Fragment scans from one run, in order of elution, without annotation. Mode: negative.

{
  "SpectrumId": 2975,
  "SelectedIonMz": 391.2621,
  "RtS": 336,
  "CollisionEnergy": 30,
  "MZ": [102.9566, 112.9854, 115.1509, 148.8931, 186.9293, 186.9388, 202.9107, 249.7478, 254.9283],
  "relInt": [23, 31, 13, 16, 100, 89, 17, 14, 30]
}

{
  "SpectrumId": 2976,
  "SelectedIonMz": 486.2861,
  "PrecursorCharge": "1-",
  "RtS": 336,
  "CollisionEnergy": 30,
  "MZ": [117.1050, 138.9397, 168.0894, 171.0410, 174.9554, 183.1159, 199.1410, 274.0815, 281.8647, 486.2864],
  "relInt": [2, 2, 2, 2, 2, 2, 2, 2, 2, 100]
}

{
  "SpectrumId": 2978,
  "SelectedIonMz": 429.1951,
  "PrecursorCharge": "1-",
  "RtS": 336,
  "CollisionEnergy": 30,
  "MZ": [90.8995, 99.9254, 100.9335, 100.9583, 116.9280, 144.1369, 154.9440, 157.0116, 172.9544, 221.1542, 236.1044, 293.1764],
  "relInt": [2, 6, 100, 3, 7, 3, 7, 5, 6, 4, 4, 3]
}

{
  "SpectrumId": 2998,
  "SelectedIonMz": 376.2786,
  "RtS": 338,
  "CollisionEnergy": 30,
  "MZ": [106.1076, 148.8225, 148.8349, 148.8464, 150.9180, 166.0448, 315.3016, 323.8472, 362.3429],
  "relInt": [26, 53, 100, 44, 26, 23, 24, 24, 22]
}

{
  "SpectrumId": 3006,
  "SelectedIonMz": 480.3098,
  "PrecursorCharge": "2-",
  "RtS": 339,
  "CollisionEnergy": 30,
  "MZ": [90.6032, 93.1526, 109.7753, 173.4837, 173.4924, 196.0381, 199.1088, 283.2643, 357.0772, 380.0260, 480.3093, 576.5829],
  "relInt": [3, 3, 2, 7, 5, 7, 3, 100, 4, 3, 28, 3]
}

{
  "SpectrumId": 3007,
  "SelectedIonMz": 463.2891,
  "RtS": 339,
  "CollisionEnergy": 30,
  "MZ": [96.9599, 112.9852, 137.8178, 146.9384, 150.0902, 174.9561, 190.9282, 463.2887],
  "relInt": [21, 6, 4, 10, 4, 31, 12, 100]
}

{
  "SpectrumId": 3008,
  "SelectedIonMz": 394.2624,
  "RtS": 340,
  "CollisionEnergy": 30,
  "MZ": [84.8982, 106.0892, 130.0869, 131.0905, 145.9414, 152.1325, 189.9316, 194.2072, 199.8123, 237.0799, 268.7844],
  "relInt": [22, 22, 100, 61, 54, 24, 25, 25, 29, 28, 23]
}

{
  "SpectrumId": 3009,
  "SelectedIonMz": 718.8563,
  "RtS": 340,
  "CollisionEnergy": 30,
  "MZ": [112.9856, 174.9560, 242.9439, 307.1448, 310.9308, 409.1906, 538.1741, 553.6603, 598.5913, 642.3799],
  "relInt": [10, 67, 100, 7, 21, 8, 8, 7, 7, 8]
}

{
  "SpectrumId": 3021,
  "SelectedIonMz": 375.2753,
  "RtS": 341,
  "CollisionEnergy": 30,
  "MZ": [102.9568, 112.9851, 170.9442, 230.8790, 283.8459, 368.1578],
  "relInt": [100, 16, 7, 5, 5, 6]
}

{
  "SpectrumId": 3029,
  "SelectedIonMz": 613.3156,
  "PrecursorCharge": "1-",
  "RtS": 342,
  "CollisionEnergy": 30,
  "MZ": [89.0253, 160.8611, 282.8558, 294.7409, 392.6698, 407.6999, 407.7318, 452.3539],
  "relInt": [49, 60, 100, 64, 65, 52, 57, 67]
}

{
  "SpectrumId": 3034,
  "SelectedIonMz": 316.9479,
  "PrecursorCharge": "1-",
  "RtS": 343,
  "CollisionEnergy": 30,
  "MZ": [112.9854],
  "relInt": [100]
}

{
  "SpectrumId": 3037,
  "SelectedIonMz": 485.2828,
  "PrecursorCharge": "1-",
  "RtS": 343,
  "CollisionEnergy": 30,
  "MZ": [111.1217, 112.9854, 126.9294, 149.9840, 177.7834, 181.2211, 203.2102, 269.2487, 284.1137, 393.1760, 448.9210, 462.4810, 485.2841],
  "relInt": [1, 1, 1, 1, 1, 1, 1, 7, 1, 1, 1, 1, 100]
}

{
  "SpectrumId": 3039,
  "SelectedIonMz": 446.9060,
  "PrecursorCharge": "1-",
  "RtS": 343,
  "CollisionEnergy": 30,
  "MZ": [146.9609, 174.9561, 242.9433],
  "relInt": [6, 100, 10]
}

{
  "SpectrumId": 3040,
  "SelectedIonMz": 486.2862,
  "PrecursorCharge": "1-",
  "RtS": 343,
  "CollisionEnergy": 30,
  "MZ": [115.0358, 129.9757, 161.0109, 165.0990, 196.0218, 486.2879],
  "relInt": [3, 4, 3, 3, 4, 100]
}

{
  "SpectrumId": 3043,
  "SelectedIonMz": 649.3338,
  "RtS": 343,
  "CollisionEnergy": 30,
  "MZ": [87.8792, 104.9536, 112.9854, 139.1721, 151.9378, 161.8001, 270.9157, 409.3467, 422.6710, 423.7111, 435.3273, 453.3376, 513.3589, 535.3444, 581.3457],
  "relInt": [9, 18, 100, 8, 9, 8, 8, 11, 9, 8, 9, 51, 42, 11, 12]
}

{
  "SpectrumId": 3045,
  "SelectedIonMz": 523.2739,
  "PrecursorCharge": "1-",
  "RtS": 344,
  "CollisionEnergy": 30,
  "MZ": [112.9854, 125.0968, 133.1453, 192.2276, 223.1260, 307.2645, 315.7833, 363.4486, 381.7831, 385.1145, 410.0392, 507.9682, 520.6404, 523.2737],
  "relInt": [26, 8, 6, 6, 7, 58, 7, 7, 7, 7, 6, 7, 6, 100]
}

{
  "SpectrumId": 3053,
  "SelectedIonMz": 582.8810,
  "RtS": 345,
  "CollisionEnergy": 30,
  "MZ": [85.9898, 146.9621, 158.9786, 174.9560, 193.8493, 195.2080, 242.9435, 297.2803, 310.9318, 436.3307, 454.3424, 457.6548, 464.9251, 527.7039, 568.5007],
  "relInt": [3, 3, 3, 100, 3, 3, 72, 8, 7, 4, 12, 3, 3, 4, 3]
}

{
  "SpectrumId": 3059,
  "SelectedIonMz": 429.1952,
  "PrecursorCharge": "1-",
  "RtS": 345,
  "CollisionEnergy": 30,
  "MZ": [83.9507, 89.0242, 99.9257, 100.9335, 105.0284, 133.8433, 157.0120, 172.9550, 187.8266, 236.1070, 406.4373],
  "relInt": [4, 5, 8, 100, 4, 5, 15, 5, 4, 6, 6]
}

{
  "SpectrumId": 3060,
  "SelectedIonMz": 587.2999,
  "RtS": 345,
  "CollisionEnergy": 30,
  "MZ": [175.1516, 256.0247, 271.9118, 370.6872, 384.0657, 408.4107],
  "relInt": [62, 61, 61, 71, 69, 100]
}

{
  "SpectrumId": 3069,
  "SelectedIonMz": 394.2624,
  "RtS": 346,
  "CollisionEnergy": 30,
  "MZ": [108.8599, 119.0671, 130.0874, 131.0909, 145.9417, 189.9317],
  "relInt": [21, 23, 100, 45, 49, 45]
}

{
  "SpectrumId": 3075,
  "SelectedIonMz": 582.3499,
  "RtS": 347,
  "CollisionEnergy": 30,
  "MZ": [297.2797, 406.9631, 410.3516, 432.9568, 436.3306, 453.3359, 454.3418, 514.3622],
  "relInt": [67, 16, 22, 19, 50, 25, 100, 22]
}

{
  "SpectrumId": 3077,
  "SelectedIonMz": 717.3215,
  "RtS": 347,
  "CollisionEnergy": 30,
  "MZ": [88.0156, 111.0360, 112.9855, 129.8378, 167.8300, 279.2328, 433.9636, 453.3366, 513.3597],
  "relInt": [13, 14, 100, 12, 14, 16, 13, 42, 35]
}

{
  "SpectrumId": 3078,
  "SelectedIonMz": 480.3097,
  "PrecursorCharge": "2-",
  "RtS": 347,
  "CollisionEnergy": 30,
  "MZ": [94.2419, 98.2606, 101.5595, 141.1872, 148.8164, 148.8238, 148.8320, 148.8400, 148.8470, 148.8550, 148.8845, 173.4830, 173.4916, 196.0381, 280.2792, 283.2645, 480.3096, 523.8500],
  "relInt": [4, 3, 3, 4, 8, 8, 21, 10, 6, 4, 3, 7, 9, 8, 4, 100, 20, 4]
}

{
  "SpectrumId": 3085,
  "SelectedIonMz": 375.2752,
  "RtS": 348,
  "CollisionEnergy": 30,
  "MZ": [84.9110, 101.8489, 102.9568, 112.9853, 125.8485, 170.9434, 243.2889, 315.2885, 324.0327, 347.7655],
  "relInt": [6, 7, 100, 21, 6, 8, 6, 7, 8, 7]
}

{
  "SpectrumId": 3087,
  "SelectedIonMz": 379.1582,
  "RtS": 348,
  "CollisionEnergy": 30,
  "MZ": [84.9386, 99.9257, 100.9335, 116.9284, 146.9611, 174.9561, 317.1580, 335.1683, 343.1371, 361.1475, 379.1583],
  "relInt": [20, 40, 28, 100, 13, 75, 12, 13, 9, 9, 38]
}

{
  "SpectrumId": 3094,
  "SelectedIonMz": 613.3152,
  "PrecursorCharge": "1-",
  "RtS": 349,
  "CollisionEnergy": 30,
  "MZ": [122.0709, 148.8109, 148.8168, 148.8226, 148.8281, 148.8351, 148.8411, 148.8468, 148.8526, 148.8691, 155.1177, 155.9538, 174.9562, 244.8712, 371.8586, 409.1918, 437.9955, 460.8541],
  "relInt": [19, 27, 32, 43, 42, 100, 41, 42, 29, 21, 22, 23, 24, 21, 23, 77, 21, 25]
}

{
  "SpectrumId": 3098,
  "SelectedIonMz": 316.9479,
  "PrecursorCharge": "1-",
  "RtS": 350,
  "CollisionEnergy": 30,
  "MZ": [112.9854],
  "relInt": [100]
}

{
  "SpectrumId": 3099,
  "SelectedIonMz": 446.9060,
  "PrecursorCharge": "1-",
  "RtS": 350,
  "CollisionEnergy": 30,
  "MZ": [146.9611, 174.9560, 242.9435],
  "relInt": [4, 100, 9]
}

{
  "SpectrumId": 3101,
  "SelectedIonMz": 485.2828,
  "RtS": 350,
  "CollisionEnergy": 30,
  "MZ": [79.9570, 112.9851, 269.2486, 409.3678, 485.2856],
  "relInt": [1, 3, 19, 2, 100]
}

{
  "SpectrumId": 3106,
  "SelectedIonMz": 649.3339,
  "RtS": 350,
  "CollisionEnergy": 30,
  "MZ": [112.9855, 232.1931, 279.2337, 281.8696, 453.3377, 513.3593],
  "relInt": [100, 13, 22, 14, 80, 33]
}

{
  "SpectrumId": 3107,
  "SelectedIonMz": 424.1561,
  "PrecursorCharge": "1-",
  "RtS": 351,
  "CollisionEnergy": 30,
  "MZ": [84.9385, 99.9257, 100.9335, 116.9284, 144.9234, 162.0749, 200.8474, 279.7726, 317.1589, 335.1693, 343.1390, 361.1493, 379.1582, 406.9247],
  "relInt": [2, 67, 100, 27, 15, 2, 2, 2, 6, 7, 3, 5, 39, 3]
}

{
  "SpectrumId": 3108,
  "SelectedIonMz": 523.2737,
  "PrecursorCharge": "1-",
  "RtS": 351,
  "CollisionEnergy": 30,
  "MZ": [112.9856, 125.0970, 261.0525, 307.2642, 523.2735],
  "relInt": [22, 4, 4, 68, 100]
}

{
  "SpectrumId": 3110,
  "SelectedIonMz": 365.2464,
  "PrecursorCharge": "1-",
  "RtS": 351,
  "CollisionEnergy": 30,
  "MZ": [83.0991, 105.0741, 139.8949, 148.8111, 148.8201, 148.8272, 148.8366, 148.8446, 148.8533, 148.8609, 148.8688, 160.9760, 232.0075, 234.7883, 251.2382, 261.0879, 297.2444, 362.9354],
  "relInt": [19, 18, 19, 37, 36, 60, 79, 54, 35, 22, 20, 38, 18, 17, 23, 18, 100, 17]
}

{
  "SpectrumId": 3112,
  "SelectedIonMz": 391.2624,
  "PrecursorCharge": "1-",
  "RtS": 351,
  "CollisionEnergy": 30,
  "MZ": [115.9797, 116.8374, 183.7831, 186.9292, 186.9388, 202.9284, 224.9326, 254.9279],
  "relInt": [9, 9, 9, 83, 100, 15, 9, 52]
}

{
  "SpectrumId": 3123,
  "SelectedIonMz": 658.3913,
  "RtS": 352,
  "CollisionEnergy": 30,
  "MZ": [99.9258, 100.9332, 112.9853, 116.9284, 165.9254, 295.8556, 317.1567, 328.8788, 335.1695, 342.2122, 343.1364, 361.1472, 379.1582, 379.1861, 552.3035],
  "relInt": [10, 3, 6, 21, 2, 2, 7, 2, 10, 3, 6, 14, 100, 4, 2]
}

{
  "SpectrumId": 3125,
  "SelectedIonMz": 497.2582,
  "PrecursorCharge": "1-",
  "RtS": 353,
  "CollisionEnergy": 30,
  "MZ": [79.9572, 100.8817, 112.1243, 139.0034, 281.2490, 289.2508, 308.6807, 309.2405, 368.2335, 406.4332, 493.8299, 497.2581],
  "relInt": [3, 3, 3, 3, 68, 3, 4, 3, 3, 4, 4, 100]
}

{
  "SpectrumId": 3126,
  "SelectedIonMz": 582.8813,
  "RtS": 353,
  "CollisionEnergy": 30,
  "MZ": [148.8119, 148.8177, 148.8235, 148.8291, 148.8363, 148.8419, 148.8477, 148.8534, 148.8592, 174.9560, 242.9435, 268.8185, 279.2335, 280.2370, 297.2800, 310.9311, 452.3633, 454.3411],
  "relInt": [5, 7, 5, 9, 10, 7, 5, 3, 3, 100, 59, 4, 6, 5, 8, 4, 3, 11]
}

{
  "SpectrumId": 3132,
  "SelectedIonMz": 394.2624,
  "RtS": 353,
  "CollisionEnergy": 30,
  "MZ": [99.9366, 124.8654, 124.9128, 127.9901, 130.0876, 145.9414, 189.9312, 229.0221, 267.1446, 269.8850, 326.1873],
  "relInt": [35, 33, 33, 32, 83, 100, 73, 34, 33, 34, 32]
}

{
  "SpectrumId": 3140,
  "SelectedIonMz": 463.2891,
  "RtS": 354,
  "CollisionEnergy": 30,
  "MZ": [96.9598, 102.9485, 106.0386, 146.9381, 146.9612, 174.9562, 177.8690, 181.9493, 190.9282, 191.0941, 196.8050, 379.1639, 463.2889],
  "relInt": [20, 4, 4, 15, 6, 31, 4, 4, 12, 5, 4, 4, 100]
}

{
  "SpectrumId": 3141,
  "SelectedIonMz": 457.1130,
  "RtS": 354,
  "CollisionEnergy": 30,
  "MZ": [110.8637, 136.9907, 162.8935, 174.9561, 220.0991, 229.1558, 236.1223, 328.8200, 364.4357, 425.1233, 441.7576],
  "relInt": [3, 3, 39, 4, 3, 3, 4, 4, 4, 100, 4]
}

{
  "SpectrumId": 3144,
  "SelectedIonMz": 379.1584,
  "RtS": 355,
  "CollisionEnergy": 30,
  "MZ": [84.9386, 99.9257, 100.9335, 115.9206, 116.9284, 146.9611, 174.9560, 317.1578, 335.1684, 343.1370, 361.1473, 379.1582],
  "relInt": [19, 40, 31, 3, 100, 12, 62, 13, 11, 9, 8, 41]
}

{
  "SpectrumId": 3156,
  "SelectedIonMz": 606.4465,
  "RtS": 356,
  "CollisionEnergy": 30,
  "MZ": [101.8666, 112.9856, 145.9306, 145.9551, 211.1342, 212.1371, 293.2129, 294.2167, 311.2226, 312.2276, 457.2398, 588.3244, 606.4448],
  "relInt": [12, 12, 29, 11, 16, 16, 25, 15, 16, 13, 12, 14, 100]
}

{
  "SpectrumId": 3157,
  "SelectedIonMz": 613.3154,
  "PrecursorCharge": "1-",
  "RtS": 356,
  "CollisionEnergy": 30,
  "MZ": [100.1394, 121.0564, 126.0604, 151.0402, 177.1613, 274.1664, 327.8122, 369.3814, 409.1917, 597.1134],
  "relInt": [26, 23, 24, 35, 30, 25, 26, 24, 100, 28]
}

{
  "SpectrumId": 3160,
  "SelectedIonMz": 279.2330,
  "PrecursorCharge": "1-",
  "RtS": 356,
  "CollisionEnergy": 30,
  "MZ": [261.2226, 279.2330],
  "relInt": [2, 100]
}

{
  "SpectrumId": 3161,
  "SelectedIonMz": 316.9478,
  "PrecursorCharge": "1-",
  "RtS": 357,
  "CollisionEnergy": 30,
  "MZ": [112.9854],
  "relInt": [100]
}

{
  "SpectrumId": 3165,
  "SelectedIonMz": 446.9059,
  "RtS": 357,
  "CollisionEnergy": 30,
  "MZ": [146.9612, 174.9560, 242.9440],
  "relInt": [5, 100, 9]
}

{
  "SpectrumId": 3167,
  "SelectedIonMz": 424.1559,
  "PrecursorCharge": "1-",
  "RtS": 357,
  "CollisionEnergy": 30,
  "MZ": [84.9383, 98.0913, 99.9257, 100.9335, 116.9284, 129.9395, 144.9236, 146.1132, 226.2477, 244.9007, 279.0882, 317.1589, 335.1691, 343.1382, 361.1486, 379.1584, 389.0546, 404.9085],
  "relInt": [6, 3, 74, 100, 31, 3, 14, 3, 3, 3, 3, 6, 6, 5, 4, 41, 3, 3]
}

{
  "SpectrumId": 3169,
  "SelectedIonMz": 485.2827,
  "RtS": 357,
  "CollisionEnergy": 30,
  "MZ": [79.9437, 103.0412, 112.9854, 121.8515, 237.8655, 248.9882, 268.8401, 269.2488, 307.0119, 326.7694, 348.8712, 367.0281, 387.4564, 409.7314, 485.2853],
  "relInt": [2, 2, 3, 2, 2, 2, 2, 14, 2, 2, 2, 3, 2, 2, 100]
}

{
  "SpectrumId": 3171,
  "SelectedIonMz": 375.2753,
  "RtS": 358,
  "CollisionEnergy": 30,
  "MZ": [94.0504, 102.9567, 112.9853, 170.1115, 170.9436, 241.1225, 248.9382, 368.8979],
  "relInt": [6, 100, 16, 6, 11, 6, 7, 6]
}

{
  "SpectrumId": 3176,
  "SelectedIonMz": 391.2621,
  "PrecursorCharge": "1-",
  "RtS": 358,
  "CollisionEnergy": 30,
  "MZ": [76.9324, 102.9568, 109.0810, 143.8350, 146.0253, 186.9297, 186.9393, 188.2129, 254.9291, 353.3577],
  "relInt": [9, 18, 10, 10, 9, 68, 100, 11, 49, 11]
}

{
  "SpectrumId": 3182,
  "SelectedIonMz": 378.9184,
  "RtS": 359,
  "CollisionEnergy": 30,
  "MZ": [84.9385, 99.9257, 100.9335, 116.9284, 146.9611, 174.9560, 317.1577, 335.1687, 343.1379, 361.1476],
  "relInt": [8, 13, 10, 35, 15, 100, 4, 4, 3, 3]
}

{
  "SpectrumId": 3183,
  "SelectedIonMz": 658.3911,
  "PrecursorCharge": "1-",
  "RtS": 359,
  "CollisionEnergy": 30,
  "MZ": [99.9256, 100.9333, 112.9855, 116.9284, 151.9478, 151.9549, 248.9607, 287.8261, 317.1570, 335.1689, 343.1378, 361.1482, 361.3452, 379.1582, 436.1527, 436.3027, 525.9995, 543.1895],
  "relInt": [10, 7, 5, 18, 2, 2, 3, 2, 3, 8, 7, 13, 2, 100, 3, 2, 2, 3]
}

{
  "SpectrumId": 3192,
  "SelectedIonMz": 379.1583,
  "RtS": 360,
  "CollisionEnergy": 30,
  "MZ": [84.9386, 99.9257, 100.9336, 115.9204, 116.9284, 146.9611, 174.9560, 317.1581, 335.1685, 341.1224, 343.1372, 361.1475, 379.1584],
  "relInt": [16, 43, 35, 2, 100, 14, 70, 13, 13, 3, 7, 8, 44]
}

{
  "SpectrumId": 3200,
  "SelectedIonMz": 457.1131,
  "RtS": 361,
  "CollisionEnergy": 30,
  "MZ": [162.8933, 203.0095, 204.9144, 298.7220, 311.6925, 425.1235, 434.7841],
  "relInt": [32, 4, 4, 5, 5, 100, 5]
}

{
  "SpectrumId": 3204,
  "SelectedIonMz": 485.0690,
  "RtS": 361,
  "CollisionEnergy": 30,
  "MZ": [91.1097, 101.0651, 106.9479, 110.0145, 112.9852, 127.9030, 132.0795, 149.1132, 240.9990, 267.8941, 269.2489, 307.0105, 367.0284, 382.6918, 387.0327, 407.4572],
  "relInt": [70, 62, 64, 61, 94, 65, 73, 66, 86, 68, 80, 89, 100, 67, 82, 65]
}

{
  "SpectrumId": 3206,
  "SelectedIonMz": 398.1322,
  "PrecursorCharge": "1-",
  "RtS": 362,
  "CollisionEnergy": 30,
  "MZ": [99.9257, 103.9123, 114.8601, 118.8992, 119.9070, 148.8106, 148.8185, 148.8264, 148.8354, 148.8432, 148.8522, 148.8594, 193.0137, 248.1391, 249.2136, 362.1548, 393.1237, 398.1316],
  "relInt": [50, 48, 26, 97, 38, 33, 61, 70, 100, 58, 50, 25, 23, 25, 24, 83, 26, 32]
}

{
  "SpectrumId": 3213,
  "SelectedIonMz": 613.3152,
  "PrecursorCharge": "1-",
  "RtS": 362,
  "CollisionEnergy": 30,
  "MZ": [134.1429, 134.1492, 151.0398, 213.1029, 309.0717, 314.0426, 409.1915, 486.7592, 557.3242],
  "relInt": [43, 42, 74, 49, 51, 57, 100, 42, 51]
}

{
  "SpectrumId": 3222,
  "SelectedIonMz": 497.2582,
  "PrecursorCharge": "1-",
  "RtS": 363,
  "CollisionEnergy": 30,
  "MZ": [103.0440, 148.8123, 148.8181, 148.8239, 148.8296, 148.8367, 148.8421, 148.8480, 183.8158, 236.1056, 281.2489, 289.1355, 455.4709, 497.2576],
  "relInt": [6, 8, 10, 15, 25, 21, 17, 13, 6, 11, 85, 8, 8, 100]
}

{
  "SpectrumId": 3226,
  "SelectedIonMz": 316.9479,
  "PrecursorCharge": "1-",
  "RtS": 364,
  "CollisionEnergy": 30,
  "MZ": [112.9854],
  "relInt": [100]
}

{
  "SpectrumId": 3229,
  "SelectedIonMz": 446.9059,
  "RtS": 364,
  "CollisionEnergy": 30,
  "MZ": [146.9612, 174.9560, 242.9432, 379.1590],
  "relInt": [4, 100, 8, 3]
}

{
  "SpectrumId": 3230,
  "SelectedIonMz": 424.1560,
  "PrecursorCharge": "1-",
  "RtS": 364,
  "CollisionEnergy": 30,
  "MZ": [84.9387, 99.9257, 100.9335, 116.9284, 123.0115, 144.9235, 174.9217, 231.9220, 317.1585, 335.1701, 346.0355, 361.1484, 366.3624, 378.0630, 379.1578, 408.0282],
  "relInt": [7, 80, 100, 29, 5, 14, 5, 4, 7, 8, 4, 9, 4, 5, 39, 5]
}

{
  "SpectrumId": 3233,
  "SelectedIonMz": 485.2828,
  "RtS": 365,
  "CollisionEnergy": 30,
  "MZ": [78.9721, 104.0901, 112.9853, 165.2152, 248.9885, 269.2489, 295.9335, 367.0285, 485.2838],
  "relInt": [3, 3, 4, 3, 3, 10, 3, 4, 100]
}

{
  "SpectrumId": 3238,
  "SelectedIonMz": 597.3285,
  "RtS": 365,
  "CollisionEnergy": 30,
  "MZ": [80.9615, 94.0127, 129.0503, 148.8087, 148.8158, 148.8237, 148.8313, 148.8394, 148.8464, 148.8537, 148.8618, 148.8688, 148.8754, 151.0399, 205.8008, 328.8007, 336.1197, 490.5249],
  "relInt": [20, 22, 19, 30, 34, 44, 100, 52, 46, 35, 19, 20, 28, 35, 20, 26, 20, 22]
}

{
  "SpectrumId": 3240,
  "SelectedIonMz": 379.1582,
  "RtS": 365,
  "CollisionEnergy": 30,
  "MZ": [84.9386, 99.9257, 100.9335, 115.9207, 116.9284, 146.9610, 174.9560, 317.1577, 335.1690, 343.1371, 361.1479, 379.1581],
  "relInt": [17, 43, 33, 3, 100, 15, 79, 14, 10, 6, 7, 42]
}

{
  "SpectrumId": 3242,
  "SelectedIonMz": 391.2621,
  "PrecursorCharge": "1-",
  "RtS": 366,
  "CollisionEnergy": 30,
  "MZ": [87.8641, 90.1268, 102.9565, 115.1257, 186.9292, 186.9386, 188.1960, 254.9144, 254.9269, 283.7432, 358.9121, 374.1778],
  "relInt": [15, 16, 21, 13, 86, 100, 15, 23, 42, 17, 16, 19]
}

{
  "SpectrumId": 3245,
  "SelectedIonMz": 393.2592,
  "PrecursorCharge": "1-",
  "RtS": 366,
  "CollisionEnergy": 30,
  "MZ": [79.0428, 130.0870, 179.9142, 361.0846],
  "relInt": [36, 100, 41, 39]
}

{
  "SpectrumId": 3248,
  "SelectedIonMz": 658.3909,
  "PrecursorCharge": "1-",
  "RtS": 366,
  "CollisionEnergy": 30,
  "MZ": [95.9945, 99.9257, 100.9331, 112.9854, 116.9284, 303.2812, 335.1683, 343.1371, 361.1482, 379.1583, 464.3135],
  "relInt": [3, 7, 5, 7, 19, 4, 6, 11, 13, 100, 4]
}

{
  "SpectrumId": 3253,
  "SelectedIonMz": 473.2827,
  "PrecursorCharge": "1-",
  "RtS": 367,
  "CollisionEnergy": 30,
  "MZ": [82.5011, 96.1149, 111.7136, 173.4892, 473.2819],
  "relInt": [4, 4, 4, 19, 100]
}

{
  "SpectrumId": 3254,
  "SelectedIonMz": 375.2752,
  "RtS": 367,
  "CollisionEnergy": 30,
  "MZ": [83.9153, 102.9567, 112.9856, 148.8204, 148.8321, 148.8442, 251.7577, 360.0314],
  "relInt": [4, 100, 21, 7, 23, 8, 4, 4]
}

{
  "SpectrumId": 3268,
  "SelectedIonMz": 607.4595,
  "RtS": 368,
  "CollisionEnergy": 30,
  "MZ": [125.9246, 263.9951, 295.2279, 311.2227, 398.8743, 406.6699, 476.3594, 607.4536],
  "relInt": [14, 14, 39, 67, 17, 21, 18, 100]
}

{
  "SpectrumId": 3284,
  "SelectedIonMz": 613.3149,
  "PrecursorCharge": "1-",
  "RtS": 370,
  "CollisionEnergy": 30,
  "MZ": [91.9785, 112.1074, 141.8198, 252.0601, 315.1696, 323.0035, 409.1921, 477.3052, 516.8080],
  "relInt": [53, 60, 49, 52, 52, 53, 100, 66, 58]
}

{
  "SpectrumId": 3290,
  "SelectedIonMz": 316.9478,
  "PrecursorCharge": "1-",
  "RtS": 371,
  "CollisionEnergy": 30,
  "MZ": [112.9855],
  "relInt": [100]
}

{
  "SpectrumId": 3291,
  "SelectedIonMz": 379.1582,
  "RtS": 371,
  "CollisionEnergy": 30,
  "MZ": [84.9385, 99.9257, 100.9335, 116.9284, 146.9612, 149.8508, 168.0472, 174.9561, 181.8975, 317.1583, 335.1698, 343.1365, 361.1475, 379.1578],
  "relInt": [15, 25, 22, 72, 25, 2, 2, 100, 2, 9, 5, 5, 4, 25]
}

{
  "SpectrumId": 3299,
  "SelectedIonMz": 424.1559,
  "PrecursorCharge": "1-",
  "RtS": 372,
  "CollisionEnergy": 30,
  "MZ": [99.9257, 100.9335, 116.9284, 133.0751, 144.9235, 207.1417, 317.1585, 335.1691, 341.1089, 361.1480, 379.1576, 385.7367],
  "relInt": [78, 100, 33, 6, 13, 6, 7, 7, 7, 8, 38, 8]
}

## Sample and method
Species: Helicoverpa armigera
Mass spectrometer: Thermo Fusion Tribrid Orbitrap
Preparation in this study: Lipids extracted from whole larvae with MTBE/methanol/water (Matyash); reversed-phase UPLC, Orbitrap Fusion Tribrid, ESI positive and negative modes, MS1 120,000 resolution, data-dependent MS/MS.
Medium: artificial diet
Method: negative mode
Material: whole larvae
Treatment: artificial diet (control)
Time: mid response (12-24 h)
Dataset: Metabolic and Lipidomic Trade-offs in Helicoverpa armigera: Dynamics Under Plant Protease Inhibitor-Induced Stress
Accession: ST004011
